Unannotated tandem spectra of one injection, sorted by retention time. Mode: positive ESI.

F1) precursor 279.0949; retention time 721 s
m/z & intensidad \\
279.092 & 100.0 \\
219.061 & 48.5 \\
149.026 & 14.6 \\
149.985 & 14.5 \\
176.977 & 11.8 \\
121.031 & 10.9 \\
219.047 & 10.4 \\
176.986 & 9.8 \\
149.038 & 8.6 \\
136.961 & 8.1 \\
177.003 & 7.8 \\
107.091 & 7.3 \\
177.981 & 6.9 \\
237.030 & 6.7 \\

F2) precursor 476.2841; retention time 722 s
m/z & intensidad \\
335.259 & 100.0 \\
476.279 & 20.0 \\
335.277 & 19.6 \\
335.242 & 16.2 \\
165.067 & 15.8 \\
411.128 & 15.8 \\
183.873 & 15.4 \\
279.039 & 15.4 \\
412.759 & 15.4 \\
147.117 & 15.0 \\
433.771 & 15.0 \\
360.817 & 14.6 \\
459.961 & 14.6 \\
235.958 & 13.7 \\

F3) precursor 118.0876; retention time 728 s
m/z & intensidad \\
118.087 & 100.0 \\
106.014 & 9.4 \\
115.960 & 7.6 \\

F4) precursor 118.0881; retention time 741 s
m/z & intensidad \\
118.084 & 100.0 \\
97.009 & 8.7 \\
116.054 & 8.4 \\
101.935 & 7.9 \\
114.041 & 7.7 \\
115.050 & 6.9 \\
112.957 & 4.9 \\
106.875 & 3.1 \\
103.113 & 2.0 \\

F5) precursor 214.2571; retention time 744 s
m/z & intensidad \\
214.255 & 100.0 \\
146.996 & 40.0 \\
128.066 & 28.8 \\
93.070 & 28.0 \\
124.956 & 27.2 \\
95.085 & 23.2 \\
193.980 & 23.2 \\
133.073 & 22.4 \\
149.936 & 19.2 \\
207.941 & 18.4 \\
212.109 & 18.4 \\
97.993 & 17.6 \\
192.960 & 17.6 \\
175.049 & 13.6 \\

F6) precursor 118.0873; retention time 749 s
m/z & intensidad \\
118.088 & 100.0 \\
107.542 & 9.0 \\
86.095 & 5.4 \\
82.646 & 3.8 \\
79.602 & 2.5 \\
104.076 & 2.1 \\
111.492 & 2.1 \\

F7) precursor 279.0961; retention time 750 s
m/z & intensidad \\
279.098 & 100.0 \\
219.057 & 34.4 \\
149.023 & 28.1 \\
176.985 & 23.1 \\
183.058 & 16.0 \\
173.049 & 15.0 \\
219.077 & 12.8 \\
131.975 & 12.4 \\
201.053 & 8.7 \\
167.036 & 8.1 \\
93.059 & 7.6 \\
243.094 & 5.8 \\
261.763 & 5.7 \\
170.026 & 5.5 \\

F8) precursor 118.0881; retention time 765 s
m/z & intensidad \\
118.087 & 100.0 \\
113.976 & 10.6 \\
102.067 & 10.0 \\
88.095 & 9.1 \\
76.935 & 6.5 \\
79.974 & 3.2 \\
105.080 & 2.7 \\

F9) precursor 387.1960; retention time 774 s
m/z & intensidad \\
331.130 & 100.0 \\
175.015 & 33.0 \\
330.837 & 23.5 \\
331.150 & 23.2 \\
387.196 & 16.5 \\
175.033 & 15.9 \\
370.332 & 15.3 \\
331.170 & 15.0 \\
372.227 & 14.7 \\
97.004 & 11.6 \\
210.061 & 11.6 \\
221.882 & 11.6 \\
361.150 & 11.0 \\
149.135 & 10.7 \\

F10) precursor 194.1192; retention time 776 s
m/z & intensidad \\
135.044 & 100.0 \\
107.049 & 60.2 \\
165.017 & 47.0 \\
133.065 & 22.0 \\
105.071 & 16.2 \\
92.904 & 14.4 \\
137.024 & 13.2 \\
81.033 & 12.2 \\
136.043 & 12.2 \\
123.965 & 10.6 \\
192.141 & 10.6 \\
107.011 & 9.0 \\
133.073 & 8.8 \\
134.075 & 8.0 \\

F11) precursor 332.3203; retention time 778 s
m/z & intensidad \\
210.917 & 100.0 \\
314.300 & 96.6 \\
296.296 & 70.6 \\
218.896 & 60.5 \\
228.932 & 37.8 \\
182.930 & 37.0 \\
286.920 & 37.0 \\
288.879 & 32.8 \\
219.141 & 31.9 \\
307.144 & 29.4 \\
224.891 & 28.6 \\
276.908 & 28.6 \\
169.879 & 27.7 \\
221.916 & 27.7 \\

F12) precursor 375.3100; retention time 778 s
m/z & intensidad \\
195.110 & 100.0 \\
346.813 & 73.7 \\
231.076 & 71.9 \\
300.224 & 70.2 \\
281.936 & 64.9 \\
308.883 & 64.9 \\
294.885 & 63.1 \\
204.886 & 61.4 \\
280.845 & 61.4 \\
186.057 & 59.6 \\
198.085 & 59.6 \\
243.027 & 57.9 \\
276.911 & 57.9 \\
292.165 & 56.1 \\

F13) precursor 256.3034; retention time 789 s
m/z & intensidad \\
256.301 & 100.0 \\
251.908 & 82.6 \\
233.900 & 29.8 \\
228.931 & 25.6 \\
115.966 & 21.3 \\
249.908 & 20.9 \\
247.915 & 16.3 \\
116.998 & 14.3 \\
131.951 & 12.8 \\
148.959 & 12.8 \\
157.088 & 12.8 \\
181.157 & 12.8 \\
227.061 & 12.8 \\
97.076 & 12.4 \\

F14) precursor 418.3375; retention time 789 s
m/z & intensidad \\
352.902 & 100.0 \\
341.160 & 70.6 \\
370.859 & 67.6 \\
400.174 & 60.3 \\
284.941 & 58.8 \\
358.870 & 55.9 \\
181.098 & 51.5 \\
190.874 & 51.5 \\
241.921 & 51.5 \\
391.830 & 51.5 \\
397.781 & 51.5 \\
114.097 & 50.0 \\
252.932 & 50.0 \\
283.847 & 50.0 \\

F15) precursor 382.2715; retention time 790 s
m/z & intensidad \\
266.287 & 100.0 \\
284.298 & 31.6 \\
301.906 & 29.2 \\
135.046 & 25.4 \\
354.902 & 23.0 \\
285.303 & 21.5 \\
153.052 & 19.1 \\
227.892 & 18.2 \\
80.057 & 17.2 \\
293.231 & 17.2 \\
269.331 & 16.7 \\
301.938 & 16.7 \\
185.077 & 15.8 \\
253.883 & 15.8 \\

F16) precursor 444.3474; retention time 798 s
m/z & intensidad \\
385.880 & 100.0 \\
147.078 & 92.4 \\
323.855 & 84.8 \\
378.811 & 78.7 \\
397.825 & 78.7 \\
358.819 & 75.7 \\
377.856 & 66.6 \\
393.289 & 66.6 \\
165.086 & 63.6 \\
362.746 & 60.6 \\
386.915 & 59.1 \\
395.800 & 59.1 \\
305.101 & 56.1 \\
424.297 & 56.1 \\

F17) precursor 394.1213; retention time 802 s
m/z & intensidad \\
394.116 & 100.0 \\
211.150 & 19.7 \\
347.902 & 15.1 \\
125.131 & 14.7 \\
281.988 & 13.4 \\
265.195 & 13.2 \\
195.126 & 12.1 \\
251.181 & 11.4 \\
131.002 & 11.2 \\
377.319 & 11.0 \\
271.899 & 10.7 \\
305.140 & 10.1 \\
115.965 & 8.8 \\
307.241 & 8.6 \\

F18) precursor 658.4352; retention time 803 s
m/z & intensidad \\
202.103 & 100.0 \\
246.092 & 85.5 \\
658.432 & 45.8 \\
323.150 & 37.5 \\
184.092 & 31.7 \\
143.031 & 23.4 \\
203.106 & 19.6 \\
247.095 & 12.9 \\
305.142 & 10.3 \\
201.096 & 9.5 \\
247.131 & 9.3 \\
618.968 & 9.3 \\
133.976 & 8.9 \\
248.100 & 8.9 \\

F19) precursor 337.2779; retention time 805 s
m/z & intensidad \\
305.137 & 100.0 \\
193.014 & 71.9 \\
323.157 & 50.7 \\
323.144 & 47.3 \\
305.155 & 41.8 \\
221.878 & 35.6 \\
225.886 & 35.6 \\
221.888 & 30.8 \\
308.907 & 30.8 \\
95.085 & 28.8 \\
212.089 & 27.4 \\
188.973 & 26.7 \\
165.014 & 26.0 \\
165.063 & 25.3 \\

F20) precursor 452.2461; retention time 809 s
m/z & intensidad \\
184.075 & 100.0 \\
124.999 & 16.5 \\
185.077 & 14.8 \\
337.278 & 10.5 \\
98.983 & 8.7 \\
184.101 & 8.4 \\
381.836 & 7.9 \\
402.861 & 6.7 \\
126.000 & 5.7 \\
197.037 & 5.5 \\
228.891 & 5.5 \\
176.151 & 5.4 \\
253.064 & 5.4 \\
427.291 & 5.4 \\

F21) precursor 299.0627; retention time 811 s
m/z & intensidad \\
299.063 & 100.0 \\
225.048 & 34.6 \\
238.917 & 25.6 \\
228.024 & 24.5 \\
227.021 & 23.0 \\
253.908 & 17.3 \\
133.974 & 15.2 \\
256.932 & 13.7 \\
252.001 & 13.4 \\
266.989 & 12.7 \\
239.165 & 12.4 \\
276.913 & 11.4 \\
247.005 & 10.6 \\
136.067 & 10.3 \\

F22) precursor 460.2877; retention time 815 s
m/z & intensidad \\
394.115 & 100.0 \\
321.841 & 52.1 \\
305.818 & 34.2 \\
317.904 & 30.8 \\
272.857 & 29.9 \\
117.074 & 28.2 \\
235.967 & 28.2 \\
238.015 & 28.2 \\
315.246 & 28.2 \\
364.857 & 28.2 \\
119.083 & 27.3 \\
257.901 & 27.3 \\
417.860 & 27.3 \\
135.983 & 26.5 \\

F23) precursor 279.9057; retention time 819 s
m/z & intensidad \\
149.023 & 100.0 \\
219.056 & 53.4 \\
121.026 & 17.4 \\
167.035 & 13.6 \\
201.047 & 12.2 \\
95.049 & 10.9 \\
253.882 & 10.4 \\
129.069 & 9.2 \\
181.050 & 9.0 \\
171.036 & 8.8 \\
171.055 & 8.5 \\
148.980 & 7.9 \\
224.878 & 7.7 \\
267.900 & 7.3 \\

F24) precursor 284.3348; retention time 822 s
m/z & intensidad \\
284.333 & 100.0 \\
251.912 & 16.7 \\
279.901 & 10.0 \\
246.904 & 8.0 \\
148.959 & 6.2 \\
256.890 & 6.2 \\
253.907 & 5.8 \\
238.919 & 5.7 \\
269.925 & 5.0 \\
252.911 & 4.7 \\
228.895 & 4.5 \\
256.879 & 4.5 \\
116.973 & 3.7 \\
233.903 & 3.6 \\

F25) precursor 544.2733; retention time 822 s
m/z & intensidad \\
207.997 & 100.0 \\
337.276 & 28.2 \\
542.309 & 23.4 \\
542.323 & 17.9 \\
120.964 & 15.0 \\
245.232 & 12.9 \\
359.263 & 12.9 \\
338.272 & 11.6 \\
457.219 & 11.0 \\
265.990 & 10.0 \\
181.155 & 9.7 \\
204.100 & 9.5 \\
268.056 & 9.2 \\
246.091 & 8.9 \\

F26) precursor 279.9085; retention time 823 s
m/z & intensidad \\
149.023 & 100.0 \\
219.056 & 65.5 \\
95.004 & 29.9 \\
219.076 & 28.9 \\
173.047 & 23.7 \\
279.906 & 21.1 \\
140.066 & 14.1 \\
219.215 & 14.1 \\
182.892 & 13.2 \\
130.083 & 12.2 \\
202.041 & 12.2 \\
218.889 & 11.8 \\
153.953 & 11.2 \\
155.083 & 11.2 \\

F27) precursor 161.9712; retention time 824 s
m/z & intensidad \\
148.960 & 100.0 \\
118.968 & 69.3 \\
116.971 & 68.4 \\
151.986 & 48.2 \\
117.959 & 43.8 \\
132.966 & 43.0 \\
92.029 & 28.1 \\
153.982 & 24.6 \\
135.044 & 23.7 \\
150.953 & 23.7 \\
158.093 & 23.7 \\
110.955 & 21.9 \\
84.960 & 21.1 \\
115.959 & 20.2 \\

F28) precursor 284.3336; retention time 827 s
m/z & intensidad \\
284.331 & 100.0 \\
251.912 & 16.5 \\
269.923 & 10.3 \\
279.906 & 10.1 \\
233.904 & 8.1 \\
148.964 & 7.2 \\
246.913 & 6.4 \\
228.894 & 5.0 \\
275.945 & 4.7 \\
251.939 & 4.6 \\
257.892 & 4.5 \\
256.894 & 4.5 \\
256.910 & 3.5 \\
93.069 & 3.4 \\

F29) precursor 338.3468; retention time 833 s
m/z & intensidad \\
290.876 & 100.0 \\
258.889 & 63.1 \\
321.313 & 52.2 \\
221.864 & 49.6 \\
135.966 & 47.8 \\
142.985 & 47.8 \\
163.147 & 45.9 \\
154.992 & 36.9 \\
208.078 & 36.0 \\
226.906 & 35.1 \\
171.034 & 34.2 \\
219.875 & 33.3 \\
149.155 & 32.4 \\
298.955 & 32.4 \\

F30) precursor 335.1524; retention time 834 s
m/z & intensidad \\
288.879 & 100.0 \\
286.889 & 80.8 \\
286.880 & 78.9 \\
219.925 & 44.2 \\
218.892 & 41.0 \\
217.890 & 39.7 \\
290.879 & 39.7 \\
234.887 & 34.0 \\
129.053 & 30.8 \\
287.894 & 30.1 \\
246.882 & 29.5 \\
276.885 & 29.5 \\
169.942 & 26.9 \\
267.964 & 24.4 \\

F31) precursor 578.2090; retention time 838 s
m/z & intensidad \\
473.161 & 100.0 \\
475.156 & 52.7 \\
474.162 & 38.2 \\
293.983 & 10.7 \\
471.167 & 9.3 \\
285.961 & 9.2 \\
211.062 & 8.4 \\
264.963 & 8.3 \\
292.971 & 8.3 \\
489.171 & 8.0 \\
321.007 & 7.9 \\
246.958 & 7.7 \\
578.200 & 7.7 \\
292.173 & 6.4 \\

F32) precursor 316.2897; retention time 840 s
m/z & intensidad \\
106.089 & 100.0 \\
255.233 & 57.5 \\
88.076 & 46.4 \\
173.978 & 37.3 \\
276.922 & 35.9 \\
226.892 & 33.3 \\
271.876 & 30.1 \\
104.959 & 25.5 \\
169.994 & 23.5 \\
107.072 & 22.2 \\
155.146 & 22.2 \\
267.906 & 22.2 \\
282.222 & 22.2 \\
197.084 & 21.6 \\

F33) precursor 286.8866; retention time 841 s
m/z & intensidad \\
251.907 & 100.0 \\
251.911 & 84.8 \\
284.332 & 74.7 \\
261.894 & 67.4 \\
269.924 & 55.1 \\
228.892 & 50.3 \\
233.899 & 42.7 \\
230.893 & 32.6 \\
271.912 & 32.6 \\
248.900 & 31.2 \\
135.974 & 29.7 \\
279.912 & 28.3 \\
285.334 & 28.3 \\
258.893 & 26.8 \\

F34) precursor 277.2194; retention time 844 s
m/z & intensidad \\
219.056 & 100.0 \\
271.921 & 66.3 \\
149.024 & 43.9 \\
176.983 & 35.2 \\
252.908 & 32.6 \\
173.051 & 29.1 \\
236.878 & 27.1 \\
93.068 & 24.5 \\
251.912 & 24.0 \\
176.993 & 21.9 \\
95.003 & 21.4 \\
140.064 & 20.9 \\
237.992 & 20.4 \\
270.914 & 20.4 \\

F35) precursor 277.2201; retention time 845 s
m/z & intensidad \\
219.058 & 100.0 \\
149.025 & 76.8 \\
251.916 & 31.5 \\
129.067 & 25.3 \\
147.040 & 24.1 \\
201.046 & 23.7 \\
269.929 & 21.2 \\
151.985 & 18.3 \\
229.900 & 17.0 \\
253.903 & 16.2 \\
143.069 & 14.5 \\
107.085 & 14.1 \\
119.083 & 14.1 \\
133.102 & 14.1 \\

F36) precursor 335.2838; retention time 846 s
m/z & intensidad \\
288.883 & 100.0 \\
230.875 & 66.1 \\
219.884 & 64.4 \\
290.876 & 61.7 \\
210.922 & 60.9 \\
219.903 & 58.3 \\
242.897 & 57.4 \\
288.927 & 55.7 \\
222.887 & 53.9 \\
219.874 & 53.0 \\
308.900 & 47.8 \\
310.890 & 46.9 \\
169.883 & 44.3 \\
286.928 & 40.0 \\

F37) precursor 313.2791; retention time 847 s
m/z & intensidad \\
310.846 & 100.0 \\
221.189 & 98.3 \\
290.877 & 93.1 \\
288.876 & 91.4 \\
93.956 & 63.8 \\
260.015 & 60.3 \\
105.083 & 58.6 \\
220.878 & 58.6 \\
289.917 & 58.6 \\
95.061 & 56.9 \\
240.894 & 56.9 \\
99.044 & 53.4 \\
156.982 & 53.4 \\
219.882 & 53.4 \\

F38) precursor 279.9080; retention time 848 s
m/z & intensidad \\
219.058 & 100.0 \\
149.022 & 77.8 \\
183.036 & 53.1 \\
153.069 & 29.9 \\
258.890 & 28.5 \\
258.904 & 27.4 \\
171.036 & 25.7 \\
226.896 & 25.0 \\
201.049 & 23.3 \\
220.055 & 17.7 \\
253.894 & 17.0 \\
225.182 & 16.3 \\
174.996 & 14.6 \\
184.929 & 14.2 \\

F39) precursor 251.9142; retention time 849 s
m/z & intensidad \\
241.988 & 100.0 \\
133.972 & 56.2 \\
247.968 & 47.4 \\
249.912 & 43.8 \\
196.968 & 43.0 \\
241.978 & 43.0 \\
229.987 & 39.5 \\
145.061 & 36.8 \\
115.966 & 36.0 \\
129.982 & 34.2 \\
233.985 & 31.6 \\
92.952 & 30.7 \\
133.982 & 30.7 \\
140.975 & 29.8 \\

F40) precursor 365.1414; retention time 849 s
m/z & intensidad \\
365.141 & 100.0 \\
217.889 & 25.9 \\
236.878 & 24.1 \\
322.836 & 23.7 \\
202.900 & 23.2 \\
243.101 & 19.3 \\
332.831 & 18.4 \\
217.067 & 17.5 \\
205.068 & 15.4 \\
303.821 & 15.4 \\
187.977 & 14.9 \\
139.964 & 14.0 \\
215.988 & 14.0 \\
326.892 & 14.0 \\

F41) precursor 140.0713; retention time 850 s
m/z & intensidad \\
117.960 & 100.0 \\
117.978 & 90.6 \\
100.089 & 87.5 \\
116.975 & 87.5 \\
78.032 & 78.1 \\
114.092 & 68.8 \\

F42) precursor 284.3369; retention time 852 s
m/z & intensidad \\
251.911 & 100.0 \\
279.905 & 82.7 \\
256.892 & 69.6 \\
233.902 & 36.0 \\
238.878 & 26.7 \\
246.912 & 25.5 \\
246.908 & 23.1 \\
261.893 & 20.6 \\
281.904 & 18.1 \\
116.971 & 16.4 \\
252.915 & 15.8 \\
279.931 & 15.6 \\
258.915 & 14.9 \\
280.906 & 14.9 \\

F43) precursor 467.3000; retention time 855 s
m/z & intensidad \\
467.299 & 100.0 \\
380.155 & 32.4 \\
89.057 & 31.9 \\
385.821 & 30.9 \\
348.827 & 25.0 \\
376.847 & 25.0 \\
357.844 & 22.9 \\
209.004 & 20.7 \\
118.097 & 19.2 \\
287.835 & 19.2 \\
305.135 & 19.2 \\
185.154 & 18.6 \\
238.086 & 18.6 \\
317.825 & 18.6 \\

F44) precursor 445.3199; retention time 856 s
m/z & intensidad \\
214.985 & 100.0 \\
140.069 & 31.8 \\
378.161 & 31.4 \\
186.985 & 24.4 \\
304.839 & 21.6 \\
147.065 & 20.5 \\
381.847 & 19.4 \\
129.053 & 18.7 \\
383.286 & 16.6 \\
238.000 & 14.8 \\
239.996 & 14.5 \\
263.235 & 14.5 \\
235.892 & 13.1 \\
159.124 & 12.7 \\

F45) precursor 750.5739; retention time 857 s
m/z & intensidad \\
750.567 & 100.0 \\
222.117 & 2.1 \\
708.921 & 2.1 \\
330.825 & 1.6 \\
430.741 & 1.6 \\
429.759 & 1.6 \\
359.964 & 1.3 \\
494.835 & 1.3 \\
701.759 & 1.3 \\
324.025 & 1.2 \\
531.085 & 1.2 \\
675.600 & 1.2 \\
307.163 & 1.2 \\
377.326 & 1.2 \\

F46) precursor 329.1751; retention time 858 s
m/z & intensidad \\
281.897 & 100.0 \\
230.890 & 50.3 \\
248.897 & 38.6 \\
262.901 & 36.6 \\
276.866 & 35.9 \\
247.908 & 29.4 \\
232.889 & 28.8 \\
293.219 & 26.1 \\
283.878 & 24.2 \\
275.239 & 23.5 \\
118.963 & 22.9 \\
250.898 & 22.2 \\
327.058 & 22.2 \\
128.064 & 21.6 \\

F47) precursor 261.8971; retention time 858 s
m/z & intensidad \\
256.892 & 100.0 \\
116.971 & 95.8 \\
209.898 & 90.7 \\
228.899 & 76.3 \\
158.974 & 61.9 \\
251.914 & 60.2 \\
239.875 & 57.6 \\
235.891 & 52.5 \\
211.886 & 43.2 \\
257.916 & 41.5 \\
253.902 & 40.7 \\
254.917 & 40.7 \\
258.914 & 36.5 \\
261.899 & 36.5 \\

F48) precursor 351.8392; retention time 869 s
m/z & intensidad \\
103.075 & 100.0 \\
286.882 & 79.4 \\
249.917 & 52.7 \\
308.899 & 49.1 \\
304.880 & 47.3 \\
148.966 & 35.7 \\
109.076 & 33.9 \\
216.139 & 32.2 \\
334.822 & 32.2 \\
257.090 & 31.2 \\
314.811 & 31.2 \\
236.871 & 30.3 \\
166.111 & 29.5 \\
118.085 & 28.6 \\

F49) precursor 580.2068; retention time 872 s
m/z & intensidad \\
301.147 & 100.0 \\
302.144 & 60.8 \\
184.073 & 44.3 \\
313.275 & 34.7 \\
301.129 & 30.1 \\
234.912 & 29.5 \\
229.932 & 25.6 \\
134.080 & 23.3 \\
222.944 & 21.0 \\
329.210 & 21.0 \\
550.142 & 21.0 \\
311.249 & 20.5 \\
167.105 & 19.9 \\
262.953 & 19.9 \\

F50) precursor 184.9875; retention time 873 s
m/z & intensidad \\
148.961 & 100.0 \\
116.972 & 90.4 \\
132.964 & 50.1 \\
133.974 & 45.1 \\
150.955 & 33.5 \\
150.974 & 24.7 \\
118.966 & 22.9 \\
148.973 & 22.2 \\
162.979 & 19.9 \\
114.957 & 18.9 \\
114.955 & 18.4 \\
179.980 & 18.1 \\
115.964 & 16.4 \\
149.960 & 14.1 \\

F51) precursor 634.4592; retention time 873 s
m/z & intensidad \\
634.455 & 100.0 \\
89.056 & 13.6 \\
118.090 & 13.4 \\
301.141 & 12.7 \\
617.393 & 11.8 \\
177.126 & 11.6 \\
491.288 & 11.1 \\
221.144 & 10.7 \\
291.232 & 9.8 \\
506.370 & 9.1 \\
258.900 & 8.6 \\
343.971 & 8.2 \\
573.915 & 8.2 \\
140.066 & 8.0 \\

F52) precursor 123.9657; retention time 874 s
m/z & intensidad \\
122.094 & 100.0 \\
97.073 & 33.3 \\
96.064 & 29.8 \\
80.052 & 23.7 \\
107.083 & 23.7 \\
121.967 & 22.8 \\
116.971 & 21.9 \\
88.996 & 8.8 \\
102.851 & 8.8 \\
108.857 & 7.9 \\
114.903 & 7.9 \\

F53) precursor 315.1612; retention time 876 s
m/z & intensidad \\
315.162 & 100.0 \\
95.049 & 29.0 \\
251.913 & 27.6 \\
133.106 & 23.8 \\
269.919 & 23.8 \\
297.187 & 21.0 \\
151.095 & 20.6 \\
158.931 & 20.6 \\
313.318 & 18.2 \\
312.355 & 17.8 \\
269.932 & 17.3 \\
135.969 & 16.8 \\
81.088 & 16.4 \\
279.323 & 16.4 \\

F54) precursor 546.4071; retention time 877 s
m/z & intensidad \\
529.381 & 100.0 \\
546.408 & 66.9 \\
403.230 & 30.2 \\
403.245 & 30.2 \\
121.065 & 25.8 \\
177.113 & 24.6 \\
89.064 & 22.3 \\
247.208 & 20.6 \\
269.173 & 20.6 \\
133.085 & 18.6 \\
335.260 & 15.4 \\
315.164 & 13.3 \\
530.380 & 12.2 \\
199.122 & 11.3 \\

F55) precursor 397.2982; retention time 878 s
m/z & intensidad \\
351.836 & 100.0 \\
271.145 & 81.3 \\
352.846 & 46.3 \\
117.961 & 44.0 \\
115.966 & 38.8 \\
264.282 & 38.1 \\
350.849 & 36.6 \\
367.200 & 36.6 \\
351.854 & 29.1 \\
176.049 & 28.4 \\
95.087 & 26.9 \\
332.822 & 26.9 \\
371.779 & 26.9 \\
217.979 & 26.1 \\

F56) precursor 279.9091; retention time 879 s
m/z & intensidad \\
149.024 & 100.0 \\
219.056 & 23.7 \\
167.032 & 14.2 \\
150.027 & 13.1 \\
183.034 & 7.6 \\
173.049 & 6.1 \\
191.070 & 6.1 \\
121.028 & 5.6 \\
220.065 & 3.6 \\
154.076 & 3.5 \\
172.043 & 3.0 \\
148.982 & 2.9 \\
133.019 & 2.9 \\
151.027 & 2.8 \\

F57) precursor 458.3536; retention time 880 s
m/z & intensidad \\
315.178 & 100.0 \\
441.317 & 63.2 \\
316.191 & 21.6 \\
91.057 & 20.4 \\
177.111 & 20.4 \\
442.315 & 20.1 \\
329.154 & 19.7 \\
175.073 & 19.3 \\
347.928 & 18.2 \\
223.150 & 17.8 \\
315.158 & 17.8 \\
263.045 & 16.7 \\
291.227 & 16.4 \\
221.146 & 15.2 \\

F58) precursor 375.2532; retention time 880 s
m/z & intensidad \\
375.248 & 100.0 \\
328.261 & 24.8 \\
315.159 & 16.2 \\
251.182 & 13.7 \\
248.902 & 13.3 \\
97.105 & 12.2 \\
117.960 & 12.2 \\
180.090 & 12.2 \\
293.850 & 11.9 \\
328.061 & 11.9 \\
370.926 & 11.9 \\
157.100 & 11.5 \\
328.280 & 11.5 \\
162.005 & 11.2 \\

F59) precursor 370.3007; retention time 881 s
m/z & intensidad \\
227.132 & 100.0 \\
165.091 & 48.7 \\
368.435 & 32.9 \\
368.332 & 26.3 \\
121.070 & 22.5 \\
228.135 & 20.3 \\
133.086 & 18.4 \\
150.066 & 14.9 \\
333.241 & 12.0 \\
174.004 & 11.7 \\
122.062 & 11.4 \\
291.313 & 11.4 \\
121.964 & 10.8 \\
239.219 & 10.8 \\

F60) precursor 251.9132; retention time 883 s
m/z & intensidad \\
196.967 & 100.0 \\
241.980 & 55.9 \\
196.984 & 38.1 \\
192.056 & 32.2 \\
83.082 & 31.3 \\
145.076 & 30.5 \\
191.085 & 27.1 \\
102.045 & 26.3 \\
115.964 & 25.4 \\
250.222 & 25.4 \\
210.994 & 24.6 \\
96.936 & 23.7 \\
197.897 & 23.7 \\
246.909 & 23.7 \\

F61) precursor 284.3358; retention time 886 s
m/z & intensidad \\
284.332 & 100.0 \\
279.908 & 53.2 \\
251.915 & 51.2 \\
258.886 & 25.3 \\
228.892 & 25.1 \\
148.964 & 24.3 \\
116.972 & 15.2 \\
279.928 & 15.2 \\
249.893 & 13.7 \\
133.978 & 12.4 \\
246.907 & 10.9 \\
256.901 & 10.1 \\
238.918 & 9.6 \\
219.113 & 9.3 \\

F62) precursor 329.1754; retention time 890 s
m/z & intensidad \\
329.174 & 100.0 \\
281.898 & 14.2 \\
327.232 & 11.1 \\
98.987 & 10.9 \\
261.215 & 10.2 \\
327.245 & 9.8 \\
111.045 & 9.3 \\
179.076 & 8.2 \\
253.900 & 8.2 \\
256.271 & 7.5 \\
293.221 & 7.5 \\
310.769 & 7.5 \\
312.074 & 7.5 \\
95.082 & 7.3 \\

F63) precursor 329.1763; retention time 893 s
m/z & intensidad \\
259.097 & 100.0 \\
327.221 & 47.7 \\
327.228 & 43.6 \\
267.270 & 36.1 \\
327.178 & 33.7 \\
279.214 & 26.8 \\
264.889 & 26.2 \\
294.228 & 22.7 \\
141.031 & 19.8 \\
173.044 & 19.8 \\
187.115 & 19.8 \\
94.046 & 19.2 \\
153.126 & 19.2 \\
253.917 & 18.0 \\

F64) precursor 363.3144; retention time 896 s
m/z & intensidad \\
251.048 & 100.0 \\
252.045 & 17.3 \\
133.085 & 14.9 \\
236.881 & 13.7 \\
153.068 & 13.5 \\
152.064 & 11.0 \\
90.064 & 10.6 \\
321.827 & 10.6 \\
241.054 & 9.6 \\
151.097 & 8.6 \\
266.112 & 8.0 \\
336.940 & 7.3 \\
304.040 & 6.9 \\
102.070 & 6.7 \\

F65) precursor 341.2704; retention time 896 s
m/z & intensidad \\
341.267 & 100.0 \\
339.277 & 7.2 \\
339.292 & 6.5 \\
175.177 & 4.3 \\
211.268 & 4.3 \\
259.879 & 3.7 \\
132.104 & 3.5 \\
126.053 & 3.4 \\
246.911 & 3.4 \\
306.905 & 3.4 \\
324.155 & 3.4 \\
91.058 & 3.3 \\
173.042 & 3.3 \\
179.062 & 3.2 \\

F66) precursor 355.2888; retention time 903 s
m/z & intensidad \\
103.075 & 100.0 \\
277.216 & 31.1 \\
119.068 & 30.1 \\
133.086 & 23.0 \\
263.247 & 21.9 \\
353.222 & 21.4 \\
85.112 & 18.9 \\
93.076 & 18.4 \\
245.218 & 18.4 \\
119.078 & 17.3 \\
133.979 & 17.3 \\
336.199 & 17.3 \\
119.087 & 15.8 \\
139.039 & 15.8 \\

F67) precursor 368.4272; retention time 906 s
m/z & intensidad \\
368.427 & 100.0 \\
218.860 & 3.8 \\
337.064 & 2.8 \\
366.306 & 2.7 \\
125.036 & 2.5 \\
351.303 & 2.5 \\
201.158 & 2.3 \\
89.056 & 2.2 \\
179.993 & 2.2 \\
183.008 & 2.2 \\
185.133 & 2.1 \\
227.123 & 2.1 \\
349.220 & 2.1 \\
270.118 & 2.1 \\

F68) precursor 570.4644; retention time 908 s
m/z & intensidad \\
371.228 & 100.0 \\
570.460 & 53.1 \\
372.229 & 17.6 \\
553.428 & 17.3 \\
133.086 & 16.1 \\
553.446 & 11.5 \\
327.201 & 10.1 \\
177.112 & 9.4 \\
89.059 & 9.2 \\
177.130 & 7.8 \\
371.262 & 7.7 \\
554.511 & 6.4 \\
372.253 & 6.3 \\
283.177 & 6.0 \\

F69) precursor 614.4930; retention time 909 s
m/z & intensidad \\
614.489 & 100.0 \\
415.252 & 90.2 \\
89.059 & 34.3 \\
133.085 & 19.1 \\
297.081 & 13.9 \\
301.060 & 13.7 \\
597.467 & 12.7 \\
316.189 & 11.2 \\
355.075 & 10.8 \\
221.142 & 9.4 \\
416.251 & 9.1 \\
598.463 & 9.1 \\
299.065 & 8.9 \\
416.306 & 8.9 \\

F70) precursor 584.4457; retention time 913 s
m/z & intensidad \\
584.437 & 100.0 \\
215.130 & 18.5 \\
539.424 & 16.8 \\
567.433 & 16.8 \\
540.407 & 14.4 \\
371.222 & 13.9 \\
283.265 & 13.0 \\
107.085 & 12.0 \\
205.146 & 11.8 \\
257.247 & 11.3 \\
371.234 & 11.1 \\
569.276 & 9.4 \\
505.213 & 8.9 \\
221.142 & 8.7 \\

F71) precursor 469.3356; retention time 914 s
m/z & intensidad \\
469.340 & 100.0 \\
467.350 & 65.3 \\
283.173 & 63.2 \\
161.131 & 56.8 \\
433.328 & 48.4 \\
329.180 & 41.0 \\
199.122 & 40.0 \\
200.130 & 38.9 \\
283.202 & 37.9 \\
320.815 & 35.8 \\
426.757 & 35.8 \\
451.399 & 35.8 \\
133.100 & 34.7 \\
378.342 & 34.7 \\

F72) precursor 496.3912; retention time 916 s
m/z & intensidad \\
496.387 & 100.0 \\
494.571 & 43.9 \\
451.361 & 42.5 \\
283.175 & 34.0 \\
177.110 & 21.1 \\
199.134 & 15.6 \\
301.273 & 15.4 \\
133.089 & 14.9 \\
283.191 & 12.7 \\
205.108 & 11.8 \\
249.126 & 11.2 \\
89.058 & 10.3 \\
199.171 & 9.3 \\
283.203 & 9.3 \\

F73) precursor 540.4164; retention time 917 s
m/z & intensidad \\
540.418 & 100.0 \\
89.055 & 30.7 \\
327.053 & 27.8 \\
399.063 & 24.4 \\
199.131 & 24.1 \\
327.198 & 23.3 \\
327.215 & 22.2 \\
359.087 & 21.9 \\
537.559 & 21.9 \\
538.563 & 18.2 \\
371.109 & 17.4 \\
177.109 & 17.0 \\
523.406 & 16.7 \\
538.589 & 16.7 \\

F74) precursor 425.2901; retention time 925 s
m/z & intensidad \\
425.289 & 100.0 \\
149.025 & 35.3 \\
239.149 & 32.8 \\
381.308 & 16.1 \\
407.320 & 12.8 \\
391.301 & 12.5 \\
222.937 & 11.5 \\
355.837 & 11.5 \\
214.107 & 11.2 \\
363.128 & 10.9 \\
371.362 & 10.0 \\
259.137 & 9.7 \\
263.959 & 9.7 \\
355.121 & 9.7 \\

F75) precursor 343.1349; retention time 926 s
m/z & intensidad \\
341.266 & 100.0 \\
191.181 & 83.4 \\
327.199 & 83.4 \\
195.044 & 72.7 \\
285.226 & 72.7 \\
301.078 & 72.7 \\
133.081 & 69.7 \\
166.087 & 66.7 \\
341.071 & 63.7 \\
207.070 & 57.6 \\
95.096 & 53.0 \\
123.082 & 50.0 \\
197.136 & 50.0 \\
309.224 & 50.0 \\

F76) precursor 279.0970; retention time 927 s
m/z & intensidad \\
279.095 & 100.0 \\
149.023 & 45.5 \\
219.057 & 39.7 \\
149.035 & 6.9 \\
173.052 & 6.8 \\
183.037 & 5.8 \\
220.061 & 5.8 \\
201.056 & 5.4 \\
129.068 & 3.6 \\
167.033 & 3.2 \\
171.038 & 3.1 \\
105.069 & 2.3 \\
181.137 & 2.1 \\
128.062 & 2.0 \\

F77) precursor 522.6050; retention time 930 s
m/z & intensidad \\
522.598 & 100.0 \\
270.312 & 10.7 \\
298.349 & 8.7 \\
495.835 & 6.9 \\
496.837 & 4.5 \\
271.316 & 2.7 \\
322.825 & 1.9 \\
399.782 & 1.6 \\
496.857 & 1.5 \\
297.146 & 1.3 \\
399.797 & 1.3 \\
133.088 & 1.3 \\
321.814 & 1.1 \\
520.472 & 1.1 \\

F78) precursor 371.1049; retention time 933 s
m/z & intensidad \\
368.424 & 100.0 \\
369.427 & 62.2 \\
369.309 & 45.4 \\
286.006 & 21.8 \\
355.074 & 20.1 \\
285.011 & 16.8 \\
227.120 & 15.3 \\
369.455 & 14.6 \\
227.129 & 13.3 \\
368.453 & 12.9 \\
268.981 & 12.2 \\
369.384 & 10.9 \\
369.254 & 9.6 \\
104.071 & 8.7 \\

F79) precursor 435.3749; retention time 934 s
m/z & intensidad \\
193.013 & 100.0 \\
305.140 & 50.5 \\
211.024 & 45.3 \\
323.149 & 36.4 \\
165.019 & 11.1 \\
346.169 & 10.2 \\
194.014 & 9.6 \\
306.141 & 7.5 \\
253.068 & 6.2 \\
234.038 & 6.0 \\
225.041 & 5.8 \\
212.030 & 5.4 \\
239.145 & 4.0 \\
211.059 & 3.6 \\

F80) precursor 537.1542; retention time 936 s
m/z & intensidad \\
299.062 & 100.0 \\
371.101 & 65.6 \\
223.063 & 55.3 \\
327.203 & 51.0 \\
355.076 & 49.0 \\
355.062 & 47.0 \\
479.239 & 47.0 \\
226.045 & 31.6 \\
225.047 & 31.2 \\
300.064 & 31.2 \\
479.268 & 28.5 \\
285.000 & 25.3 \\
398.374 & 22.9 \\
359.064 & 22.1 \\

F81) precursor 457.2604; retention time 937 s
m/z & intensidad \\
457.257 & 100.0 \\
345.130 & 21.5 \\
423.131 & 16.1 \\
441.328 & 7.4 \\
386.156 & 6.4 \\
415.089 & 6.4 \\
255.072 & 5.2 \\
439.355 & 5.2 \\
127.113 & 5.0 \\
321.814 & 5.0 \\
125.059 & 4.8 \\
315.233 & 4.8 \\
109.060 & 4.7 \\
109.100 & 4.7 \\

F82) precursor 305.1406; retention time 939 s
m/z & intensidad \\
113.061 & 100.0 \\
193.014 & 28.3 \\
149.025 & 18.6 \\
211.021 & 14.6 \\
113.075 & 13.5 \\
107.073 & 12.5 \\
305.144 & 9.1 \\
133.101 & 8.7 \\
212.241 & 8.3 \\
119.087 & 7.7 \\
169.992 & 7.7 \\
187.088 & 7.3 \\
191.030 & 6.9 \\
195.138 & 6.7 \\

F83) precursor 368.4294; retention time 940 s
m/z & intensidad \\
368.425 & 100.0 \\
123.086 & 4.3 \\
282.224 & 4.3 \\
347.162 & 4.2 \\
105.040 & 4.1 \\
226.215 & 4.1 \\
107.076 & 4.0 \\
209.977 & 4.0 \\
237.164 & 4.0 \\
275.199 & 4.0 \\
174.016 & 3.8 \\
280.114 & 3.8 \\
301.220 & 3.7 \\
116.069 & 3.6 \\

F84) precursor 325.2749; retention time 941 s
m/z & intensidad \\
325.272 & 100.0 \\
279.092 & 8.9 \\
95.086 & 5.6 \\
217.189 & 4.5 \\
231.171 & 4.2 \\
169.119 & 4.1 \\
219.054 & 3.8 \\
249.151 & 3.8 \\
117.091 & 3.7 \\
137.024 & 3.7 \\
291.268 & 3.7 \\
176.972 & 3.6 \\
124.076 & 3.4 \\
98.105 & 3.3 \\

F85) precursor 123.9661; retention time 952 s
m/z & intensidad \\
123.963 & 100.0 \\
121.965 & 57.2 \\
122.096 & 43.5 \\
122.103 & 29.7 \\
80.939 & 23.2 \\
78.033 & 22.5 \\
95.060 & 21.7 \\
122.118 & 19.6 \\
95.069 & 18.8 \\
109.038 & 17.4 \\
82.939 & 14.5 \\
105.043 & 13.0 \\
108.068 & 8.7 \\
84.948 & 7.2 \\

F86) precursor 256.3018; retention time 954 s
m/z & intensidad \\
256.301 & 100.0 \\
225.041 & 13.2 \\
208.086 & 6.0 \\
144.177 & 5.9 \\
168.082 & 5.6 \\
191.146 & 5.6 \\
193.065 & 5.6 \\
109.060 & 5.4 \\
133.086 & 5.3 \\
155.091 & 5.3 \\
242.893 & 4.8 \\
89.055 & 4.5 \\
142.119 & 4.5 \\
200.995 & 4.3 \\

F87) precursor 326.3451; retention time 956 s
m/z & intensidad \\
326.343 & 100.0 \\
152.057 & 3.2 \\
173.083 & 3.0 \\
169.105 & 1.8 \\
227.095 & 1.8 \\
98.985 & 1.7 \\
90.986 & 1.7 \\
283.043 & 1.7 \\
179.181 & 1.5 \\
160.120 & 1.5 \\
237.121 & 1.5 \\
279.098 & 1.5 \\
80.942 & 1.4 \\
217.880 & 1.4 \\

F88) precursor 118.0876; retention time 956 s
m/z & intensidad \\
118.084 & 100.0 \\
86.105 & 32.8 \\
116.089 & 24.8 \\
86.097 & 15.2 \\
87.990 & 9.6 \\
85.956 & 7.2 \\
88.996 & 5.6 \\

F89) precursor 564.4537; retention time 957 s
m/z & intensidad \\
309.279 & 100.0 \\
310.281 & 15.9 \\
547.422 & 10.9 \\
209.116 & 5.4 \\
564.448 & 4.7 \\
237.116 & 4.1 \\
309.312 & 4.1 \\
140.069 & 3.7 \\
177.112 & 3.5 \\
310.301 & 3.0 \\
195.101 & 2.9 \\
548.433 & 2.8 \\
478.042 & 2.6 \\
283.171 & 2.5 \\

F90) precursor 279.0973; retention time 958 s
m/z & intensidad \\
279.094 & 100.0 \\
149.024 & 53.9 \\
219.058 & 33.8 \\
173.051 & 8.9 \\
121.026 & 8.4 \\
220.059 & 7.6 \\
171.035 & 6.9 \\
201.044 & 6.1 \\
183.039 & 4.7 \\
122.998 & 4.2 \\
150.030 & 4.2 \\
152.061 & 3.1 \\
165.126 & 2.4 \\
183.030 & 2.4 \\

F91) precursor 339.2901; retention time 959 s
m/z & intensidad \\
339.288 & 100.0 \\
81.068 & 9.5 \\
133.087 & 7.9 \\
321.262 & 7.9 \\
195.118 & 7.7 \\
143.084 & 7.1 \\
173.106 & 6.7 \\
267.062 & 6.3 \\
337.159 & 6.3 \\
165.025 & 6.1 \\
317.099 & 5.9 \\
279.106 & 5.7 \\
138.048 & 5.1 \\
204.947 & 5.1 \\
